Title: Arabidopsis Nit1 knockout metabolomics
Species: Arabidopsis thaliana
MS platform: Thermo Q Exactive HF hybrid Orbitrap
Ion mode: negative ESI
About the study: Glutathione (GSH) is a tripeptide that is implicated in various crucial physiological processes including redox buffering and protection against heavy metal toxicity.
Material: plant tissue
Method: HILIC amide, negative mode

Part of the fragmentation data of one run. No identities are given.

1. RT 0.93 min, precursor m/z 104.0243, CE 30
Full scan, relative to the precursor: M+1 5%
74.0235:53; 99.9245:100

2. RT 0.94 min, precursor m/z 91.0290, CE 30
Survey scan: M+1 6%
50.0023:48; 64.0180:12; 91.0290:100

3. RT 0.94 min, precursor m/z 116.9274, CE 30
60.9032:1; 73.0283:1; 99.9247:18; 116.9275:100

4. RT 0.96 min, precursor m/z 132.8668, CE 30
71.0126:4; 115.0024:6; 132.8668:100

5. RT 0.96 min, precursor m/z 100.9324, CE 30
73.0281:1; 82.9650:1; 97.8601:1; 100.9324:100

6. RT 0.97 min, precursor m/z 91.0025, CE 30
50.0023:100; 60.3839:3; 64.0179:24; 81.1650:3

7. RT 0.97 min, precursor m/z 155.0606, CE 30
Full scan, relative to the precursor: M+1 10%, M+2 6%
54.9914:75; 83.0125:76; 155.0609:100

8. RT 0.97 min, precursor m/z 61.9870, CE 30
61.9870:100

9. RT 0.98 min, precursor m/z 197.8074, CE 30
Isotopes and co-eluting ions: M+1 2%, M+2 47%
153.8985:1; 160.8414:32; 162.8383:86; 183.0166:2; 197.8075:100

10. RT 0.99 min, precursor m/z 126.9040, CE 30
126.8810:2; 126.9040:100; 126.9332:1

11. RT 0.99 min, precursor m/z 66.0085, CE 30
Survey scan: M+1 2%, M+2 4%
66.0085:100

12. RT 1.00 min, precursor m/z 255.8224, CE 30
217.8500:2; 219.8452:100; 255.8218:4

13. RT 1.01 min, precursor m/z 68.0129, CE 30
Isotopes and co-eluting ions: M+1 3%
50.0023:14; 65.9972:3; 68.0129:100

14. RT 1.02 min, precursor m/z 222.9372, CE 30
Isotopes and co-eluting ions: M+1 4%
126.9040:100; 126.9271:1

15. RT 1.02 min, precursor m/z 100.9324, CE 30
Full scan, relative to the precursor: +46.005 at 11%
73.0284:1; 100.9324:100

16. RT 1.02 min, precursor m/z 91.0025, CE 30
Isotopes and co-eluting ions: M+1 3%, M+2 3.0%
91.0290:100

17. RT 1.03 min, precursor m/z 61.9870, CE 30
61.9870:100

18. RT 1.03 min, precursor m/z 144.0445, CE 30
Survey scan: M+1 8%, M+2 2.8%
116.0496:1; 144.0445:100

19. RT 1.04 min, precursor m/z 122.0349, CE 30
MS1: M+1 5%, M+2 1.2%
57.9744:74; 61.9872:74; 95.0240:100; 122.0324:93

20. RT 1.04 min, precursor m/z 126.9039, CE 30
82.9993:1; 126.9040:100

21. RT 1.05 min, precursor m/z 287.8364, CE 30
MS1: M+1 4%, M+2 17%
57.9744:7; 165.9160:4; 229.8607:100; 229.9158:1; 287.8365:2

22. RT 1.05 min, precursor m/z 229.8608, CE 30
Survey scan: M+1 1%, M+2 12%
57.9744:81; 165.9160:30; 229.8608:100

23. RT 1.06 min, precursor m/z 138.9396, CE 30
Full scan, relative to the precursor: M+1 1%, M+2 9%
57.9744:100; 74.2016:2; 92.1713:3; 96.8415:3

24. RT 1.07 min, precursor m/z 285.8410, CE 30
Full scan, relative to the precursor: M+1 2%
57.9744:7; 163.9211:4; 227.8655:100

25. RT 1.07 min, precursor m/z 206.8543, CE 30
57.9744:100; 206.8542:66

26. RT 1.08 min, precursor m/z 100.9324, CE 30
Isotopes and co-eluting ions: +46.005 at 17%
55.0176:5; 59.0126:3; 73.0282:6; 76.8793:3; 100.9324:100

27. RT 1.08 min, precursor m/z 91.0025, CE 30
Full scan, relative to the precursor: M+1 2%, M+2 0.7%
56.0153:84; 77.5619:100; 80.1234:97

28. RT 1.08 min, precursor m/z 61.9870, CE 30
61.9870:100

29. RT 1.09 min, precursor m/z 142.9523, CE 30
52.9477:6; 57.9744:100; 99.9246:9

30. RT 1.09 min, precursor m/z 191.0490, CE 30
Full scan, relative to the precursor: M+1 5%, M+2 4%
57.9744:22; 58.9579:9; 85.0281:4; 87.0075:13; 87.9241:3; 99.0440:86; 102.9476:100; 111.0076:40; 129.0187:3; 143.9776:2; 146.9376:29; 147.0476:77; 170.1714:2; 176.0121:3

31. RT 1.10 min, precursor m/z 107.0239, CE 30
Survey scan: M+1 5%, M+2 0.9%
52.2165:87; 52.8327:77; 54.0810:78; 66.5656:79; 68.0188:82; 107.0244:100

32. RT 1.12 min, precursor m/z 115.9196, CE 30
57.9746:21; 89.0134:20; 91.0284:11; 99.9247:30; 115.9198:100

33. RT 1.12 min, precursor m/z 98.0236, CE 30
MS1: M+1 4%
75.0132:20; 83.1149:21; 98.0235:100

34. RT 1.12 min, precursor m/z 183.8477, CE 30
57.9744:100; 116.0497:1; 146.8680:2; 183.8482:45

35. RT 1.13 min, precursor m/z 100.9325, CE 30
59.0126:10; 63.0093:1; 71.0129:1; 73.0283:15; 100.9325:100

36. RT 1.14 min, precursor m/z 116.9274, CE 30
50.0630:1; 59.0126:1; 73.0282:1; 99.9247:18; 116.9275:100

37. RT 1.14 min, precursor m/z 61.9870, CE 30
61.9870:100

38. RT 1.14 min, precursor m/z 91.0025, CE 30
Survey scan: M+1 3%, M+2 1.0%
60.3335:72; 63.3067:84; 66.2608:100; 66.4483:74; 78.0408:100; 81.6428:89; 86.3050:86

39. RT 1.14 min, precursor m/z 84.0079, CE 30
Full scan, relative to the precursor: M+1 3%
55.5112:7; 77.9991:8; 84.0080:100

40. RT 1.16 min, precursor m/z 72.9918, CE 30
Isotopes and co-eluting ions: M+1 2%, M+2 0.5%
72.0458:1; 72.9918:100

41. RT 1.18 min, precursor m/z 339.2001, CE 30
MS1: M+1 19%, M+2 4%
183.0116:4; 339.2001:100

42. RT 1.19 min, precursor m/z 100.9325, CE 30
56.0643:1; 59.0126:2; 73.0281:2; 100.9324:100

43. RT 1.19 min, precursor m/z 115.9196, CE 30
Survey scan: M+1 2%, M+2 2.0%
65.0611:12; 83.8880:12; 99.9249:18; 115.9198:100

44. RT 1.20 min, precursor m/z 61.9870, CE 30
61.9870:100

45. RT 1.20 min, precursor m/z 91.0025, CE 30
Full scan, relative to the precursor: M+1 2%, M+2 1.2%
53.2282:100; 64.3814:98

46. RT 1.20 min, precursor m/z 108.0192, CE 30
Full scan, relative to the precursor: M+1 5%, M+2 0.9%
55.4462:2; 65.9586:3; 65.9972:100; 73.5400:2; 97.7064:2; 108.0196:14

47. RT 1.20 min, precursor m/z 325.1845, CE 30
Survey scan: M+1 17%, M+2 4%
183.0115:6; 325.1844:100

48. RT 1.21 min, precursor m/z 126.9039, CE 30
126.8766:1; 126.8806:1; 126.9039:100; 126.9257:1

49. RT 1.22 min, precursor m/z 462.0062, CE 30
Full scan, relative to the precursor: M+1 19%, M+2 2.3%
126.9040:100; 126.9272:1

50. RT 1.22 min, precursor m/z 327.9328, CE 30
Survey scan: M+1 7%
126.9040:100; 214.9445:1

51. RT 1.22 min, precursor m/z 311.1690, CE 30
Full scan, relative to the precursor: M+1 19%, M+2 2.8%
183.0115:4; 311.1689:100

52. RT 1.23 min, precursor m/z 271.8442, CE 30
125.8719:2; 126.8813:2; 126.9040:100; 144.8710:4; 170.8705:2; 215.2171:2; 254.8174:11; 271.8442:13

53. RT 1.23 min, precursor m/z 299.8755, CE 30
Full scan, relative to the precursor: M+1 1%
126.9040:100; 128.8769:1; 254.8178:8; 299.8756:1

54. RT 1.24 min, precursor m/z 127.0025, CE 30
126.8815:1; 126.9040:100; 126.9328:1

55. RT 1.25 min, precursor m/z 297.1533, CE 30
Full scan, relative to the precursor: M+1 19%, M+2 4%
183.0115:6; 297.1532:100

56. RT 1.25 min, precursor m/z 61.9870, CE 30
61.9871:100

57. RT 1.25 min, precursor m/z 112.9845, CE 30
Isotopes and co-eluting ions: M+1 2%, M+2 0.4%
68.9945:100; 112.9845:5

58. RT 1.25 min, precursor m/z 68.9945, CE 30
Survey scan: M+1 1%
68.9945:100

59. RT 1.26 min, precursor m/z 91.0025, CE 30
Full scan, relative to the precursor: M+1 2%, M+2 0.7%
53.5899:100

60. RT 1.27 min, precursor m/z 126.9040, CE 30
65.0383:1; 83.0490:2; 126.9040:100

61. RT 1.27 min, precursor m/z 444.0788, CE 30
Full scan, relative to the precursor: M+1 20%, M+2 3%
61.9870:100

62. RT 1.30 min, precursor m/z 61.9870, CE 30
61.9870:100

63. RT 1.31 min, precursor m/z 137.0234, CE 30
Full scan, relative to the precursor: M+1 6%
93.0334:100; 137.0235:28
